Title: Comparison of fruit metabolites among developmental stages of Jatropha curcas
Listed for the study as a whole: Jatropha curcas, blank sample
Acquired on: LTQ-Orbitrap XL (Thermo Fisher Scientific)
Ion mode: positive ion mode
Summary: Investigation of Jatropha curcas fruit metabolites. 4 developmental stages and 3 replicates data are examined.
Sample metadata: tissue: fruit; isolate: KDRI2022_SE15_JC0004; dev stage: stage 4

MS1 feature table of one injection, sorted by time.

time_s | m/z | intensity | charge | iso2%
871 | 371.315 | 5.0e4 | - | -
872 | 145.068 | 8.3e4 | - | -
872 | 302.171 | 6.8e4 | - | -
872 | 289.092 | 5.4e4 | - | -
872 | 449.224 | 4.5e4 | - | -
874 | 597.181 | 4.9e5 | 1 | -
874 | 231.086 | 1.8e5 | - | -
874 | 435.128 | 1.7e5 | 1 | -
874 | 632.218 | 1.5e5 | - | -
874 | 615.192 | 1.3e5 | - | -
874 | 248.113 | 1.3e5 | - | -
874 | 867.213 | 1.2e5 | 1 | -
874 | 301.050 | 1.0e5 | - | -
874 | 276.144 | 8.8e4 | - | -
876 | 517.155 | 5.2e4 | - | -
876 | 265.143 | 4.6e4 | - | -
878 | 177.034 | 5.1e5 | - | -
878 | 120.081 | 3.0e5 | - | -
878 | 319.048 | 2.3e5 | 1 | -
878 | 506.150 | 2.0e5 | - | -
878 | 324.129 | 1.5e5 | - | -
878 | 319.102 | 1.2e5 | - | -
878 | 489.124 | 6.1e4 | - | -
878 | 336.075 | 5.2e4 | - | -
880 | 229.071 | 2.6e5 | 1 | -
880 | 127.039 | 1.9e5 | - | -
880 | 220.118 | 9.8e4 | - | -
880 | 190.107 | 8.8e4 | - | -
880 | 192.581 | 7.9e4 | - | -
880 | 406.129 | 4.5e4 | - | -
882 | 211.060 | 3.6e5 | 1 | -
882 | 501.160 | 2.4e5 | 1 | -
882 | 189.076 | 1.1e5 | - | -
882 | 206.102 | 6.2e4 | - | -
882 | 299.034 | 4.5e4 | - | -
882 | 378.176 | 4.4e4 | - | -
884 | 137.060 | 2.8e5 | - | -
884 | 334.149 | 1.8e5 | - | -
884 | 339.105 | 4.7e4 | - | -
884 | 341.081 | 4.5e4 | - | -
886 | 413.165 | 1.2e5 | 1 | -
886 | 323.087 | 1.0e5 | - | -
886 | 278.113 | 8.3e4 | - | -
886 | 368.145 | 7.5e4 | - | -
886 | 249.127 | 5.4e4 | - | -
886 | 295.129 | 5.2e4 | - | -
887 | 440.166 | 2.1e5 | 1 | -
887 | 310.149 | 1.7e5 | - | -
887 | 421.134 | 1.4e5 | - | -
887 | 159.065 | 1.0e5 | - | -
887 | 113.060 | 7.8e4 | - | -
887 | 131.070 | 7.7e4 | - | -
887 | 217.105 | 4.7e4 | - | -
887 | 363.086 | 4.6e4 | - | -
889 | 1013.271 | 4.2e5 | 1 | 17
889 | 240.180 | 3.6e5 | 1 | -
889 | 195.123 | 2.3e5 | 1 | -
889 | 1159.329 | 1.5e5 | 1 | 23
889 | 120.024 | 6.4e4 | - | -
891 | 243.170 | 3.8e5 | 1 | -
891 | 130.008 | 2.6e5 | - | -
891 | 127.039 | 1.4e5 | - | -
891 | 404.064 | 5.4e4 | - | -
893 | 475.240 | 5.6e4 | - | -
893 | 286.074 | 5.1e4 | - | -
895 | 209.092 | 2.0e5 | - | -
895 | 355.102 | 4.8e4 | - | -
897 | 384.115 | 4.2e5 | 1 | -
897 | 334.845 | 2.5e5 | 3 | -
897 | 345.165 | 9.3e4 | - | -
897 | 501.764 | 7.3e4 | - | -
897 | 300.108 | 7.3e4 | - | -
897 | 181.086 | 7.3e4 | - | -
897 | 302.106 | 6.0e4 | - | -
897 | 330.118 | 5.9e4 | - | -
897 | 347.146 | 5.2e4 | - | -
897 | 237.087 | 4.5e4 | - | -
899 | 177.034 | 5.2e5 | - | -
899 | 723.192 | 3.0e5 | 1 | 10
899 | 188.038 | 2.7e5 | 1 | -
899 | 219.134 | 1.4e5 | 1 | -
899 | 462.143 | 8.2e4 | - | -
899 | 365.155 | 6.2e4 | - | -
899 | 448.127 | 4.7e4 | - | -
901 | 326.123 | 2.1e5 | - | -
901 | 127.039 | 1.5e5 | - | -
901 | 352.103 | 1.1e5 | - | -
901 | 850.131 | 5.8e4 | 1 | -
901 | 387.140 | 5.2e4 | - | -
902 | 227.103 | 9.4e4 | - | -
904 | 265.176 | 2.8e5 | 1 | -
904 | 1123.678 | 1.6e5 | 1 | 30
904 | 220.113 | 1.6e5 | - | -
904 | 220.122 | 1.5e5 | - | -
904 | 220.124 | 1.3e5 | - | -
904 | 158.036 | 1.3e5 | - | -
904 | 220.115 | 1.1e5 | - | -
904 | 364.160 | 9.7e4 | - | -
904 | 159.055 | 9.1e4 | - | -
904 | 221.115 | 7.7e4 | - | -
904 | 329.123 | 7.4e4 | - | -
904 | 142.061 | 6.2e4 | - | -
904 | 167.070 | 5.7e4 | - | -
904 | 439.229 | 5.0e4 | - | -
904 | 220.107 | 4.8e4 | - | -
904 | 246.145 | 4.6e4 | - | -
906 | 242.100 | 4.5e5 | 1 | -
906 | 258.074 | 2.8e5 | - | -
906 | 461.211 | 2.8e5 | 1 | -
906 | 463.187 | 2.7e5 | - | -
906 | 150.049 | 2.4e5 | 2 | -
906 | 368.098 | 1.8e5 | - | -
906 | 232.097 | 1.7e5 | - | -
906 | 239.091 | 1.1e5 | - | -
906 | 328.160 | 1.0e5 | - | -
906 | 1139.652 | 8.8e4 | - | -
906 | 202.107 | 6.2e4 | - | -
906 | 336.087 | 4.9e4 | - | -
906 | 312.130 | 4.6e4 | - | -
906 | 477.184 | 4.6e4 | - | -
906 | 264.082 | 4.3e4 | - | -
908 | 149.081 | 6.1e4 | - | -
909 | 119.070 | 4.8e4 | - | -
911 | 298.150 | 1.8e5 | - | -
911 | 235.185 | 7.5e4 | - | -
911 | 173.030 | 5.8e4 | - | -
911 | 385.113 | 5.8e4 | - | -
911 | 281.123 | 5.3e4 | - | -
911 | 305.081 | 4.8e4 | - | -
913 | 223.108 | 1.0e5 | - | -
913 | 237.123 | 7.6e4 | - | -
913 | 235.175 | 6.4e4 | - | -
915 | 337.690 | 1.4e5 | - | -
915 | 285.019 | 9.3e4 | - | -
915 | 274.074 | 9.3e4 | - | -
915 | 134.063 | 8.1e4 | - | -
915 | 334.150 | 6.8e4 | - | -
915 | 257.077 | 6.7e4 | - | -
915 | 333.082 | 5.2e4 | - | -
917 | 580.788 | 2.6e5 | 2 | -
917 | 614.291 | 7.2e4 | - | -
917 | 281.150 | 6.6e4 | - | -
917 | 206.531 | 4.4e4 | - | -
919 | 427.181 | 9.1e4 | - | -
919 | 485.092 | 8.5e4 | - | -
919 | 336.111 | 8.1e4 | - | -
919 | 307.139 | 5.5e4 | - | -
921 | 746.235 | 3.7e5 | 1 | 6
921 | 273.655 | 3.6e5 | 2 | -
921 | 711.198 | 1.8e5 | 1 | -
921 | 261.060 | 1.2e5 | - | -
921 | 546.303 | 1.2e5 | - | -
921 | 729.209 | 9.4e4 | 1 | -
921 | 415.197 | 4.6e4 | - | -
921 | 771.177 | 4.6e4 | - | -
924 | 102.128 | 1.6e5 | 1 | -
924 | 176.013 | 9.2e4 | - | -
924 | 647.045 | 8.8e4 | - | -
924 | 360.132 | 8.7e4 | - | -
924 | 647.296 | 7.8e4 | - | -
924 | 577.134 | 7.4e4 | - | -
924 | 235.175 | 7.3e4 | - | -
924 | 541.615 | 6.7e4 | - | -
926 | 171.065 | 3.1e5 | - | -
926 | 318.155 | 2.3e5 | - | -
926 | 333.118 | 9.2e4 | - | -
926 | 723.192 | 8.6e4 | 1 | -
926 | 233.150 | 7.9e4 | - | -
926 | 371.074 | 6.1e4 | - | -
926 | 158.081 | 5.2e4 | - | -
928 | 350.145 | 3.2e5 | 1 | -
928 | 203.139 | 2.3e5 | - | -
928 | 378.176 | 1.6e5 | - | -
928 | 186.076 | 9.9e4 | - | -
928 | 761.214 | 6.2e4 | - | -
928 | 355.100 | 6.2e4 | - | -
928 | 189.123 | 5.8e4 | - | -
928 | 357.076 | 5.4e4 | - | -
928 | 359.229 | 5.0e4 | - | -
930 | 383.155 | 2.6e5 | 1 | -
930 | 417.234 | 1.4e5 | - | -
930 | 400.181 | 9.8e4 | - | -
930 | 288.090 | 8.4e4 | - | -
930 | 221.024 | 7.8e4 | - | -
930 | 869.250 | 7.1e4 | 1 | -
930 | 365.144 | 6.5e4 | - | -
930 | 307.102 | 5.4e4 | - | -
930 | 115.039 | 5.2e4 | - | -
930 | 364.160 | 4.5e4 | - | -
930 | 203.013 | 4.5e4 | - | -
932 | 244.040 | 1.9e5 | - | -
932 | 476.122 | 1.8e5 | 1 | -
932 | 263.070 | 1.1e5 | - | -
932 | 167.070 | 5.9e4 | - | -
932 | 262.050 | 5.4e4 | - | -
934 | 208.060 | 3.1e5 | - | -
934 | 387.140 | 1.6e5 | 1 | -
934 | 333.648 | 9.9e4 | - | -
934 | 506.187 | 6.8e4 | - | -
934 | 553.261 | 5.5e4 | - | -
934 | 281.155 | 4.9e4 | - | -
934 | 217.097 | 4.8e4 | - | -
936 | 714.319 | 8.7e4 | - | -
936 | 402.211 | 5.1e4 | - | -
937 | 181.049 | 3.2e5 | 1 | -
937 | 315.029 | 1.0e5 | - | -
937 | 480.171 | 9.0e4 | - | -
937 | 801.078 | 6.8e4 | 1 | -
937 | 276.655 | 5.6e4 | - | -
937 | 269.024 | 5.5e4 | - | -
937 | 850.131 | 5.4e4 | 1 | -
939 | 254.087 | 9.5e4 | - | -
939 | 836.115 | 5.7e4 | - | -
939 | 307.024 | 5.7e4 | - | -
939 | 282.118 | 5.4e4 | - | -
939 | 225.069 | 5.2e4 | - | -
941 | 339.191 | 7.6e4 | - | -
943 | 536.204 | 6.1e4 | - | -
943 | 355.060 | 5.0e4 | - | -
943 | 415.699 | 4.6e4 | - | -
945 | 411.951 | 9.8e4 | - | -
945 | 281.099 | 8.5e4 | - | -
945 | 887.261 | 6.8e4 | 1 | -
945 | 783.067 | 4.8e4 | - | -
947 | 229.155 | 1.2e5 | - | -
947 | 235.175 | 7.0e4 | - | -
947 | 261.144 | 7.0e4 | - | -
947 | 166.631 | 4.5e4 | - | -
949 | 644.325 | 9.7e4 | 1 | -
949 | 431.232 | 5.0e4 | - | -
949 | 415.448 | 4.7e4 | - | -
949 | 294.637 | 4.5e4 | - | -
951 | 207.985 | 5.9e4 | - | -
952 | 130.008 | 3.0e5 | - | -
952 | 289.071 | 7.4e4 | - | -
952 | 724.678 | 4.5e4 | 3 | -
954 | 597.181 | 2.7e5 | 1 | -
954 | 411.700 | 1.1e5 | - | -
954 | 556.148 | 7.4e4 | - | -
954 | 632.219 | 6.4e4 | - | -
956 | 342.213 | 3.4e5 | 2 | -
956 | 453.139 | 1.3e5 | - | -
956 | 282.118 | 7.3e4 | - | -
956 | 131.052 | 6.4e4 | - | -
956 | 346.197 | 5.6e4 | - | -
958 | 414.197 | 1.8e5 | - | -
958 | 379.160 | 1.7e5 | 1 | -
958 | 819.415 | 1.3e5 | - | -
958 | 307.102 | 1.3e5 | - | -
958 | 254.087 | 9.3e4 | - | -
958 | 546.278 | 7.5e4 | - | -
958 | 278.150 | 6.6e4 | - | -
958 | 534.936 | 6.6e4 | - | -
958 | 190.065 | 4.9e4 | - | -
958 | 1120.730 | 4.4e4 | - | -
960 | 197.081 | 1.3e5 | - | -
960 | 359.134 | 1.0e5 | - | -
960 | 204.027 | 9.9e4 | - | -
962 | 290.171 | 4.7e4 | - | -
964 | 448.181 | 2.6e5 | 1 | -
964 | 343.198 | 1.3e5 | 2 | -
964 | 761.250 | 1.2e5 | 1 | -
964 | 778.277 | 1.0e5 | 1 | -
964 | 201.008 | 7.6e4 | - | -
964 | 255.601 | 6.3e4 | - | -
964 | 273.655 | 5.7e4 | - | -
966 | 510.194 | 3.9e5 | 1 | -
966 | 468.565 | 7.9e4 | 2 | -
966 | 363.166 | 5.4e4 | - | -
967 | 466.204 | 8.1e4 | 1 | -
967 | 467.082 | 4.7e4 | - | -
969 | 199.029 | 2.3e5 | - | -
969 | 247.129 | 1.7e5 | 1 | -
969 | 143.040 | 1.7e5 | - | -
971 | 239.149 | 4.2e5 | 1 | -
971 | 370.171 | 2.8e5 | 1 | -
971 | 335.134 | 2.6e5 | - | -
971 | 445.266 | 2.0e5 | 1 | -
971 | 270.191 | 6.7e4 | - | -
971 | 423.108 | 5.9e4 | - | -
971 | 278.150 | 5.6e4 | - | -
971 | 353.144 | 4.9e4 | - | -
971 | 289.092 | 4.7e4 | - | -
973 | 145.050 | 4.9e5 | - | -
973 | 256.175 | 2.9e5 | 1 | -
973 | 281.099 | 2.1e5 | - | -
973 | 127.039 | 1.5e5 | - | -
973 | 188.092 | 8.4e4 | - | -
973 | 261.131 | 7.8e4 | - | -
973 | 548.597 | 4.8e4 | - | -
975 | 318.118 | 4.8e5 | 1 | -
975 | 301.092 | 4.4e5 | 1 | -
975 | 599.197 | 4.2e5 | 1 | -
975 | 451.123 | 2.5e5 | 1 | -
975 | 616.224 | 2.1e5 | 1 | -
975 | 339.191 | 1.9e5 | - | -
975 | 371.055 | 1.8e5 | - | -
975 | 323.074 | 1.3e5 | - | -
975 | 139.039 | 1.2e5 | - | -
975 | 325.050 | 1.1e5 | - | -
975 | 190.536 | 8.7e4 | - | -
975 | 339.048 | 7.6e4 | - | -
975 | 437.144 | 6.6e4 | - | -
975 | 469.134 | 6.5e4 | - | -
975 | 346.150 | 5.4e4 | - | -
977 | 229.155 | 1.8e5 | 1 | -
979 | 231.170 | 1.2e5 | - | -
979 | 348.165 | 7.5e4 | - | -
979 | 513.158 | 4.9e4 | - | -
979 | 428.212 | 4.3e4 | - | -
981 | 419.152 | 5.0e5 | 1 | -
981 | 218.060 | 2.7e5 | 2 | -
981 | 435.127 | 2.7e5 | 1 | -
981 | 307.102 | 2.3e5 | 1 | -
981 | 421.128 | 1.2e5 | - | -
981 | 447.208 | 1.1e5 | - | -
981 | 226.048 | 1.0e5 | - | -
981 | 361.149 | 9.2e4 | - | -
981 | 441.135 | 8.5e4 | - | -
981 | 1008.497 | 7.9e4 | 2 | -
981 | 210.074 | 7.7e4 | - | -
981 | 202.063 | 6.9e4 | - | -
981 | 211.068 | 5.3e4 | - | -
981 | 534.936 | 4.4e4 | - | -
983 | 288.090 | 8.6e4 | - | -
983 | 235.185 | 8.0e4 | 1 | -
983 | 442.266 | 4.9e4 | - | -
985 | 145.050 | 4.9e5 | - | -
985 | 597.181 | 2.7e5 | 1 | -
985 | 122.096 | 1.1e5 | - | -
985 | 632.218 | 1.1e5 | 1 | -
985 | 235.175 | 8.2e4 | - | -
985 | 105.070 | 4.4e4 | - | -
987 | 502.119 | 1.2e5 | - | -
987 | 253.118 | 7.1e4 | - | -
987 | 373.113 | 6.3e4 | - | -
987 | 378.139 | 5.2e4 | - | -
989 | 845.413 | 1.2e5 | 2 | -
989 | 274.176 | 5.0e4 | - | -
989 | 572.292 | 4.8e4 | - | -
991 | 177.034 | 5.2e5 | 1 | -
991 | 130.008 | 2.9e5 | - | -
991 | 304.187 | 1.5e5 | - | -
991 | 596.154 | 6.5e4 | - | -
992 | 256.040 | 1.2e5 | - | -
992 | 159.006 | 1.1e5 | - | -
992 | 503.146 | 9.5e4 | - | -
992 | 893.423 | 6.7e4 | - | -
992 | 235.176 | 6.1e4 | - | -
992 | 186.076 | 5.7e4 | - | -
994 | 453.139 | 1.4e5 | - | -
996 | 145.050 | 4.8e5 | - | -
996 | 298.097 | 1.0e5 | - | -
996 | 406.207 | 1.0e5 | - | -
996 | 437.729 | 6.3e4 | - | -
998 | 190.050 | 1.5e5 | 1 | -
998 | 361.149 | 8.8e4 | - | -
998 | 235.174 | 5.5e4 | - | -
998 | 208.065 | 5.4e4 | - | -
1000 | 278.024 | 1.7e5 | - | -
1000 | 338.081 | 1.2e5 | - | -
1000 | 319.050 | 8.5e4 | - | -
1000 | 230.042 | 8.4e4 | - | -
1000 | 296.034 | 7.3e4 | - | -
1000 | 164.534 | 7.3e4 | - | -
1000 | 162.055 | 5.6e4 | - | -
1000 | 172.520 | 4.3e4 | - | -
1002 | 413.141 | 2.2e5 | 1 | -
1004 | 163.039 | 3.8e5 | 1 | -
1004 | 815.057 | 1.9e5 | 1 | 10
1004 | 1013.271 | 1.4e5 | 1 | 22
1004 | 1002.106 | 1.0e5 | 1 | 16
1004 | 192.581 | 6.1e4 | - | -
1004 | 354.118 | 5.2e4 | - | -
1004 | 377.084 | 4.7e4 | - | -
1006 | 425.066 | 1.7e5 | 1 | -
1006 | 447.245 | 9.7e4 | - | -
1006 | 563.933 | 7.7e4 | 3 | -
1006 | 597.181 | 7.6e4 | - | -
1006 | 742.859 | 7.0e4 | - | -
1006 | 553.261 | 6.9e4 | - | -
1006 | 268.081 | 6.5e4 | - | -
1006 | 295.165 | 4.8e4 | - | -
1008 | 461.224 | 1.7e5 | - | -
1010 | 395.156 | 1.7e5 | - | -
1010 | 377.123 | 5.1e4 | - | -
1012 | 262.118 | 1.9e5 | - | -
1012 | 274.092 | 7.4e4 | - | -
1012 | 503.282 | 7.1e4 | - | -
1012 | 660.808 | 6.1e4 | - | -
1012 | 448.194 | 6.0e4 | - | -
1013 | 1159.329 | 4.2e5 | 1 | 24
1013 | 271.790 | 3.6e5 | 3 | -
1013 | 407.182 | 2.4e5 | 2 | -
1013 | 229.071 | 1.1e5 | - | -
1013 | 524.198 | 7.5e4 | - | -
1013 | 467.118 | 6.0e4 | - | -
1013 | 412.181 | 5.8e4 | - | -
1013 | 1176.356 | 5.7e4 | 1 | -
1013 | 307.102 | 5.2e4 | - | -
